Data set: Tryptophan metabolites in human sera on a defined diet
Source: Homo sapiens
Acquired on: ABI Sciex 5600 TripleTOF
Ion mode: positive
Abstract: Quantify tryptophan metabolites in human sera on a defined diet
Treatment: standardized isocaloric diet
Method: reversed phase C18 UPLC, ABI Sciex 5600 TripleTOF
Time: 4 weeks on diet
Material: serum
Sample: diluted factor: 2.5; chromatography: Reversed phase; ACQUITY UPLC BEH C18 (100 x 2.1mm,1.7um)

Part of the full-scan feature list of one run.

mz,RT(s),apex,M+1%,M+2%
130.133,226,7.7e1,-,-
183.123,226,7.5e1,-,-
93.077,226,7.2e1,-,-
84.087,226,7.2e1,-,-
175.130,226,6.9e1,-,-
141.996,226,5.8e1,-,-
168.120,226,5.3e1,-,-
57.938,226,3.4e1,-,-
164.086,228,2.6e2,-,-
182.102,228,1.7e2,-,-
225.984,228,1.1e2,-,-
303.919,228,7.1e1,-,-
107.058,228,6.5e1,-,-
200.096,228,6.1e1,-,-
74.942,228,4.8e1,-,-
108.970,228,4.1e1,-,-
255.257,228,3.5e1,-,-
121.037,228,3.5e1,-,-
213.135,232,2.8e2,-,-
239.115,232,2.4e2,-,-
262.886,232,9.2e1,-,-
163.090,232,8.2e1,-,-
219.921,232,5.3e1,-,-
191.126,232,4.8e1,-,-
143.121,232,4.6e1,-,-
143.949,232,3.9e1,-,-
111.089,232,3.8e1,-,-
137.976,232,3.5e1,-,-
87.951,237,8.9e1,-,-
88.083,237,5.7e1,-,-
157.146,237,4.1e1,-,-
85.001,237,3.8e1,-,-
203.073,239,3.1e2,-,-
195.140,239,2.8e2,-,-
391.327,239,2.6e2,-,-
185.004,239,2.0e2,-,-
99.052,239,1.8e2,-,-
196.933,239,1.7e2,-,-
367.342,239,1.6e2,-,-
172.150,239,1.6e2,-,-
